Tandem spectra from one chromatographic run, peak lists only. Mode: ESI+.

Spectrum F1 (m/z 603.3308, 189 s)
603.3265=999; 543.3612=164; 435.1775=105; 59.0631=68; 229.0101=61; 206.1481=58; 561.3972=24; 435.1522=21; 379.1195=20

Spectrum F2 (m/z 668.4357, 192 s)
668.4323=999; 608.4914=225; 323.2256=202; 651.3307=161; 346.3020=131; 324.2245=130; 195.0374=110; 59.0614=97; 474.2826=92; 309.2094=86; 556.2514=83; 474.2625=80; 651.3884=76; 608.5163=65; 431.3644=58; 637.3324=53; 564.2101=50; 432.3983=44; 344.2977=39; 342.2346=39; 297.2361=36; 556.2181=33

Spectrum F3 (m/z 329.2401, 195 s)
329.2411=999; 312.3093=73; 294.1758=53; 312.3300=36; 98.9846=21; 284.1801=17

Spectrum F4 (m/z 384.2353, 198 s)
384.2352=999; 324.2285=169; 367.2729=140; 342.2420=60; 175.1320=39; 323.2273=33; 309.2108=24; 366.3421=22; 360.2545=21; 327.2210=18; 203.1518=13; 117.0897=12; 169.0078=12; 288.9292=12; 198.1371=10; 174.1330=9; 105.0729=7; 146.1031=5; 59.0603=5; 57.0367=5

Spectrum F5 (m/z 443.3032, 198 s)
323.2248=999; 383.2487=310; 341.2349=261; 309.2102=207; 401.2519=54; 402.2543=36; 327.2177=31; 426.3179=21; 401.2791=20; 324.2031=14; 324.2310=14; 342.2445=11; 322.2328=11; 309.1762=11

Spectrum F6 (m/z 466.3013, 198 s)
431.2608=999; 425.1986=273; 449.2531=125; 449.1873=125; 431.3785=122; 424.2453=121; 253.2481=117; 343.1883=109; 415.0404=90; 406.2348=89; 393.0648=88; 384.2200=87; 369.3127=85

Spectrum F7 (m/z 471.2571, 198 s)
471.2574=999; 454.2270=572; 328.2921=296; 436.2787=236; 412.1774=151; 412.1558=127; 370.1215=72; 327.0924=68; 195.0285=53; 95.0862=49; 328.0887=23

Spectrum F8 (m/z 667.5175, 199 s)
667.5153=999; 323.2247=594; 607.4915=500; 626.0975=174; 309.2089=169; 383.2463=142; 341.2374=102; 625.4904=62; 610.0652=53; 650.4467=51; 327.2239=31; 195.0362=26; 371.0690=24; 625.0670=23; 473.3447=20; 359.2547=18; 401.2565=12; 606.2722=11

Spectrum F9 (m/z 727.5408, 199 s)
667.5157=999; 323.2265=246; 607.4971=232; 443.2670=187; 383.2494=147; 309.2088=146; 341.2370=69; 327.2202=47; 686.4984=29; 443.3090=16; 625.4957=13; 685.5228=13

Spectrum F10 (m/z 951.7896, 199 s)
667.5167=999; 891.7685=217; 607.4929=195; 951.7943=92; 323.2271=87; 309.2090=74; 341.2346=31; 383.2439=29; 685.5203=28

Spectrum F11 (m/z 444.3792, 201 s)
444.3797=999; 59.0629=717; 324.2280=200; 323.2202=54; 342.2392=41; 310.2121=36; 384.2579=26; 250.1756=19; 399.2418=19; 100.1134=18; 384.2183=14; 409.3737=12; 217.0142=10; 341.2301=9; 309.2172=8; 307.2449=8

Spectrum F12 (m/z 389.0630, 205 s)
195.0361=999; 116.9678=297; 371.0551=206; 389.0659=69; 134.9785=40; 329.0085=21; 329.2409=19; 152.9884=16

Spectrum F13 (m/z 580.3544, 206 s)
195.0351=999; 580.3510=249; 116.9682=71; 545.4541=34; 522.3273=26; 563.4665=23; 562.4516=23; 527.4523=19; 184.0715=18; 298.3174=18; 562.4974=15; 459.1615=14; 134.9794=13; 219.1685=12; 535.2193=11; 520.1926=11; 458.1293=10

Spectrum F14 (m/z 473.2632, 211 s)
473.2655=999; 279.0928=251; 59.0621=176; 195.0369=111; 413.2519=75; 195.0296=60; 292.9823=42; 116.9701=20; 237.0792=19; 456.2643=13; 412.9648=13

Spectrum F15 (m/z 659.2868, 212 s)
659.2888=999; 547.1123=31; 591.1674=28; 195.0307=13; 177.1153=8; 650.9689=7; 601.4843=7; 547.1338=7

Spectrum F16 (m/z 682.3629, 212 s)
682.3676=999; 637.3397=325; 665.3447=109; 353.1854=75; 531.2645=69; 581.2838=58; 581.2563=53; 411.1828=36; 637.3037=18; 237.1605=16; 133.0645=14; 665.3775=11; 623.4723=11; 531.2826=10; 59.0625=10; 413.2043=9; 371.0606=8; 545.2537=5

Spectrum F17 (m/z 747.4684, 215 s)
618.3134=999; 674.3781=454; 562.2574=444; 747.4721=438; 506.1864=422; 730.4396=249; 177.0923=132; 438.1975=100; 276.1014=90; 382.1457=81; 456.2060=75; 178.0966=63; 544.2321=57; 294.1090=45; 163.1129=41; 730.3903=38; 600.3177=37; 400.1515=33; 553.2371=33; 219.1760=30; 553.2618=27; 687.1631=21

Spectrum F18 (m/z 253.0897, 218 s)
195.0345=999; 116.9680=739; 59.0624=383; 253.0892=123; 134.9765=50; 114.9520=37; 88.9368=24; 152.9909=19; 195.0641=12

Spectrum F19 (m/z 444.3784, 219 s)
444.3730=999; 59.0625=493; 399.2533=214; 426.3472=166; 427.3042=111; 299.1831=77; 324.2274=72; 175.1552=53; 139.0721=47; 133.0859=26; 209.1183=19; 121.0994=15

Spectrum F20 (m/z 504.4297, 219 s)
428.3640=999; 446.3731=362; 504.4299=282; 195.0360=270; 164.0839=58; 165.0870=41; 116.9714=36; 407.3294=35; 59.0639=29; 384.2387=24; 205.1245=24; 342.2341=19; 444.2774=17; 487.3014=14; 469.3515=13

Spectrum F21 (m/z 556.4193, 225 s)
556.4271=999; 177.0905=383; 539.4165=90; 371.2075=88; 357.0678=78; 496.2324=70; 195.0347=65; 539.3315=48; 133.0666=48; 503.4149=46; 539.2739=43; 356.0723=43; 355.0772=34; 89.0608=27; 373.1047=26; 521.4602=24; 371.2242=22; 119.0848=22; 327.1989=21; 371.2392=20; 521.3974=18; 177.1214=17

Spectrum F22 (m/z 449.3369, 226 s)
449.3315=999; 59.0624=813; 195.0343=196; 345.9108=75; 59.0904=69; 432.2751=63; 432.3263=63; 431.2450=62; 431.3849=62; 184.9918=55; 170.9083=52; 376.2023=39; 361.0934=38; 344.9324=37; 328.8572=36; 117.0084=22; 414.2873=20; 388.9679=20; 372.9750=19; 215.0868=15; 133.0958=12; 88.9347=9

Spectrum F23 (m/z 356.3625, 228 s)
59.0628=999; 339.3450=385; 100.0753=123; 321.3139=102; 339.3338=70; 338.3329=70

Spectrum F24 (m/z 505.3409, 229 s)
505.3389=999; 59.0622=231; 447.3752=161; 447.3849=65; 195.0313=63; 408.3440=58; 496.8648=48; 408.3768=43; 195.1241=40; 195.0438=37; 133.0637=33; 496.8853=32; 444.9797=30; 338.2109=26; 134.0656=17

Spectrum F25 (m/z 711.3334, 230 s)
711.3264=999; 59.0651=73; 119.0863=39

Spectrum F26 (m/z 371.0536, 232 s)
371.0558=999; 195.0345=568; 116.9678=341; 59.0637=275; 310.9787=247; 268.2621=138; 329.0015=127; 232.9831=107; 293.0015=96; 259.1931=90; 329.0158=89; 111.0469=81; 129.0556=80; 354.2171=79; 268.9619=69; 355.0688=66; 312.3323=50; 134.9820=49; 250.9358=44; 241.1755=44; 185.1246=38; 311.0031=37

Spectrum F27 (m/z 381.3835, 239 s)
381.3813=999; 260.9573=438; 363.3283=325; 251.0490=278; 240.9939=195; 172.9462=185; 195.0375=168; 214.9539=110; 364.1702=86; 172.9409=86; 235.0141=69; 59.0625=58; 321.0250=54; 200.9655=43; 195.1239=35; 83.0870=27

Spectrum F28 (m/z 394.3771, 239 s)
59.0629=999; 394.3763=380; 377.3299=215; 195.1227=200; 232.9830=163; 293.0082=107; 133.0855=71; 377.2710=61; 250.9937=58; 313.2429=48; 149.0270=41; 177.1071=32; 376.2827=31; 150.0269=31; 359.2355=31; 377.2963=27; 377.2421=24; 89.0607=23; 227.2020=23; 341.2095=22; 311.0192=21; 293.0611=21

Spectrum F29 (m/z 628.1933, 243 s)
371.1015=999; 355.0703=959; 628.1948=579; 445.1204=288; 266.9998=219; 223.0629=199; 341.0203=196; 281.0521=168; 429.0884=162; 207.0331=74; 297.0802=60; 299.0591=50; 611.1523=48; 285.0084=46; 389.1134=33; 339.0399=31; 593.1611=30; 73.0477=28; 359.0442=26; 241.0708=26; 149.0472=25; 419.2192=24

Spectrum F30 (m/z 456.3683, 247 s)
439.3411=999; 456.3636=795; 351.3260=676; 415.2703=634; 279.2274=631; 333.3186=599; 315.3078=423; 421.3805=370; 439.3759=347; 421.3604=298; 281.2435=253; 414.2718=237; 421.3414=215; 297.2365=210; 391.0261=207; 397.3278=203; 344.9317=194; 317.3194=186; 211.1362=169; 403.3595=163; 377.3418=158; 177.1676=155

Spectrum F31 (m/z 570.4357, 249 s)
570.4381=999; 177.0907=575; 371.2092=153; 133.0641=57; 553.4789=26; 517.4529=18; 489.4639=14; 535.4753=13; 553.4325=12; 133.0858=12; 568.6087=8; 180.1097=7; 535.4541=7; 101.0600=7; 263.2402=6; 489.4833=6; 499.4457=6; 553.5103=6

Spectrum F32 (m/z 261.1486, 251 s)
98.9754=999; 99.9838=477; 159.9993=322; 140.0016=320; 159.0008=281; 208.1736=230; 160.0322=161; 159.0350=160; 201.0651=135; 141.0414=113; 116.9821=103; 177.0010=85; 160.0427=80; 140.9987=76; 56.9649=48; 201.0285=45; 180.9783=43

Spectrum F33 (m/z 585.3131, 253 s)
195.0361=999; 585.3115=178; 116.9688=110; 299.1443=38; 134.9806=19; 202.8606=13; 152.9820=11

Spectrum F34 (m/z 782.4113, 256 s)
782.4127=999; 184.0720=60; 216.1213=6

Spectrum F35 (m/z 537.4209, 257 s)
195.0353=999; 457.3565=319; 477.3328=243; 59.0637=237; 537.4174=225; 195.0521=136; 116.9687=125; 281.0444=119; 282.0585=80; 433.2707=59; 417.3158=58; 281.0599=56; 520.1270=43; 477.1779=41; 337.1981=30; 477.3027=21; 343.2904=18; 343.1727=18

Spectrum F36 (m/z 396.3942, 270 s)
59.0627=999; 149.0231=393; 396.3942=384; 379.2126=181; 101.0609=95; 249.0773=40; 261.1449=36; 379.2645=35; 351.2386=26; 113.1329=25; 361.2804=21; 71.0858=20; 57.0727=18; 295.1993=17; 361.1955=16; 195.0353=16; 55.0591=16; 379.3355=14; 119.0710=11; 338.3774=10; 336.0630=10; 361.2232=10

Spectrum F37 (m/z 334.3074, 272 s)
334.3103=999; 222.1592=265; 298.2021=235; 293.0018=209; 232.9829=119; 223.1723=87; 207.1351=84; 95.0845=78; 299.1920=77; 317.1806=59; 145.1004=53; 76.0411=51; 187.1469=46; 146.8754=40; 317.2774=40; 316.2174=39; 281.0465=37; 250.9958=35; 111.0447=35; 98.9806=33; 195.9034=31; 97.0656=22

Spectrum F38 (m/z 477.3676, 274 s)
59.0631=999; 436.3078=814; 363.3104=693; 460.3040=669; 435.1778=542; 139.0526=490; 460.2449=446; 400.2627=416; 376.3016=403; 477.3665=341; 436.3253=326; 140.0693=246; 228.9969=236; 183.0454=211; 175.0328=138; 140.0498=123; 116.9642=112; 442.3422=109; 98.9757=103; 140.1057=61

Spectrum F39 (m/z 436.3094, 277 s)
436.3105=999; 376.2853=460; 394.2954=155; 419.3140=109; 374.2696=46; 391.2902=45; 419.1569=33; 149.0227=29; 71.0859=29; 98.9747=23; 401.3388=21; 376.3450=21; 392.2709=16; 383.3329=16; 167.0266=14; 127.1472=9; 124.0256=9; 195.0394=7; 115.0838=6

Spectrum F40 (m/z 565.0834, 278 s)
371.0547=999; 195.0359=329; 329.0083=150; 565.0773=98; 116.9641=69; 310.9885=60; 310.9961=27; 268.9570=25

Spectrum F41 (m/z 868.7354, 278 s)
531.4052=999; 674.5319=519; 868.7314=485; 531.1795=237; 431.3905=214; 531.4294=213; 184.0784=84; 338.3512=76; 165.0939=40

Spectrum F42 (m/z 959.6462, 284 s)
622.3128=999; 621.3093=706; 959.6464=692; 565.2444=91; 510.1934=85; 509.1874=81; 566.2524=78; 339.3478=23; 453.1118=18; 335.1832=16; 279.1151=15; 271.2042=14; 956.5527=13; 454.1370=13; 338.3399=12; 272.2014=11; 335.1726=11

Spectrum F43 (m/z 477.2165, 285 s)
417.1589=999; 335.1777=541; 361.0959=359; 279.1151=262; 271.2060=182; 223.0516=159; 305.0345=149; 215.1421=90; 243.1756=42; 213.1635=38; 477.2166=24; 159.0798=24; 241.0663=22; 415.8364=20; 147.1174=18; 57.0724=17; 205.0403=17; 287.0222=16; 193.0414=15; 147.0206=14; 283.1482=13; 297.1220=12

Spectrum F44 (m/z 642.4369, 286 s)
625.3198=999; 569.2599=107; 513.1978=106; 512.1948=76; 621.3091=44; 509.1839=42; 568.2580=42; 624.3165=40; 453.1239=32; 511.1909=25; 456.1319=22; 457.1370=21; 279.1147=19; 625.4097=19; 223.0532=19; 565.2538=17; 455.1250=15; 505.3515=15; 271.2081=15; 337.1788=14; 281.1211=13; 338.1864=13

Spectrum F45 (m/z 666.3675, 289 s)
621.3087=999; 666.3671=911; 509.1837=108; 565.2456=79; 453.1218=28; 433.1530=26; 335.1775=21; 279.1142=16; 223.0511=13; 271.2046=12

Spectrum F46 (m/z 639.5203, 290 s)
622.3120=999; 566.2507=486; 510.1876=375; 509.1849=238; 454.1264=144; 336.1819=130; 565.2484=124; 335.1779=104; 453.1228=104; 279.1150=92; 272.2099=79; 280.1184=78; 223.0520=75; 621.3123=65; 271.2060=59; 623.9481=58; 224.0554=49; 620.3215=34; 215.1436=30; 398.0644=28; 216.1468=26; 397.0611=24

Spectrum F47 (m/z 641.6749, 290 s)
624.3198=999; 512.1940=147; 568.2573=144; 511.1920=97; 567.2537=41; 510.1900=38; 623.3176=30; 455.1278=29; 456.1329=24; 622.3156=19; 336.1813=18; 454.1258=17; 280.1167=17; 337.1834=17; 223.0519=14; 224.0558=13; 281.1204=13; 272.2086=12; 279.1141=12

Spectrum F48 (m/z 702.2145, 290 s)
702.2166=999; 355.0713=671; 371.1043=643; 644.2952=547; 429.0853=514; 445.1166=393; 341.0193=367; 643.2938=302; 297.0866=218; 667.1746=187; 281.0524=169; 223.0649=166; 267.0013=147; 184.0740=121; 359.0218=94; 519.1555=83; 299.0631=63; 207.0283=46; 285.0239=34; 315.0880=30; 644.2587=28; 685.1849=26

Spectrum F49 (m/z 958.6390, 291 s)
621.3100=999; 958.6409=471; 565.2488=101; 509.1848=81; 338.3412=66; 335.1778=20; 453.1214=12

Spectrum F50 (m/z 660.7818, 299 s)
660.7856=999; 600.4407=711; 652.2750=504; 621.3121=376; 643.4104=265; 184.0737=228; 652.3012=119; 643.4927=118; 627.1772=87; 625.4783=87; 565.2424=55

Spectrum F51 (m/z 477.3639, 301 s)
59.0628=999; 335.1741=306; 417.1623=261; 361.0952=249; 460.2841=169; 442.3206=138; 195.0312=137; 271.2043=108; 279.1181=104; 363.3045=100; 89.0593=43; 271.2149=43; 404.2020=40; 239.1409=30; 134.0856=30; 460.3129=28; 460.4121=28; 445.3742=28; 305.0277=23; 279.1014=22; 205.0316=19; 195.0472=18

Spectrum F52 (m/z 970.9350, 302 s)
621.3110=999; 683.2278=361; 385.2752=210; 638.3229=164; 565.2450=148; 526.3043=104; 333.3049=82; 643.2961=57; 350.3412=53; 649.4839=43; 184.0741=38; 565.2224=27; 509.1714=25; 346.3006=21; 639.3092=14; 526.2789=13

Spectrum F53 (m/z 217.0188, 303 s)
217.0181=999; 173.0804=122; 155.0703=119; 111.0441=73; 175.9842=59; 98.9766=41; 83.0490=31; 55.0559=22; 133.9746=21; 127.0756=19; 115.9635=17; 157.9730=15; 157.0155=15; 199.0916=14; 174.9691=12; 101.0612=10; 99.0426=9; 113.0588=9; 71.9541=8; 129.0832=8; 158.0086=8; 130.9077=6

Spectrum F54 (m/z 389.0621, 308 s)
195.0356=999; 116.9681=283; 371.0528=232; 389.0655=91; 134.9776=36; 152.9889=20; 177.0233=13; 159.0207=12; 329.0064=11

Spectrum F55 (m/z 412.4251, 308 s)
59.0623=999; 412.4276=770; 395.2606=423; 87.0457=114; 293.0069=112; 395.3916=111; 310.9765=74; 382.2552=73; 251.0053=59; 233.1811=57; 394.2782=56; 203.1270=40; 175.1234=37; 115.0785=30; 116.9658=20; 373.2622=18; 354.3795=18; 117.0902=10

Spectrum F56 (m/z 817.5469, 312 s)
817.5487=999; 688.3947=670; 632.3327=278; 744.4544=211; 576.2692=177; 219.1737=175; 757.5285=73; 163.1106=73; 713.4887=62; 503.2962=55; 470.2329=55; 800.5299=48; 526.2973=47; 697.5217=43; 759.5618=33; 475.2567=32; 364.1844=31; 179.1059=26; 731.4985=26; 184.0721=19; 195.0364=18; 582.3544=18

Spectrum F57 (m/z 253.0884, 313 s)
195.0358=999; 116.9688=649; 59.0632=430; 253.0871=112; 134.9784=52; 152.9893=24; 88.9371=20; 114.9520=19; 195.0873=13

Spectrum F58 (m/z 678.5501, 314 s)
678.5532=999; 184.0738=207; 185.0764=106; 186.0775=85; 660.5423=19; 187.0823=17; 125.0014=5; 676.3829=5

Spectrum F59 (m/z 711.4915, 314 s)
711.4899=999; 675.5427=55; 651.4557=54; 59.0623=49

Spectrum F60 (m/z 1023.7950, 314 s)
697.5278=999; 675.5425=747; 638.4560=225; 1023.7891=170; 184.0726=163; 519.5018=116; 514.4570=70; 963.4234=57; 843.6078=54; 1023.8077=49; 676.5474=48; 1005.6298=44; 697.4896=32; 1006.5363=29; 698.5236=24; 992.5947=15

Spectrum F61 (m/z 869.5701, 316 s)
675.5431=999; 184.0733=194; 869.5703=176; 697.5396=13

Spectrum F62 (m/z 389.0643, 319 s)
195.0360=999; 116.9678=264; 371.0551=187; 389.0654=64; 134.9780=38; 152.9890=19; 329.0086=18

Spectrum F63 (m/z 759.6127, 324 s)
701.5583=999; 184.0728=237

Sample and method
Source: Homo sapiens
Method: positive mode
Time: 3 months
Clinical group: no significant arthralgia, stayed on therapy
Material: serum
Treatment: aromatase inhibitor therapy
Project: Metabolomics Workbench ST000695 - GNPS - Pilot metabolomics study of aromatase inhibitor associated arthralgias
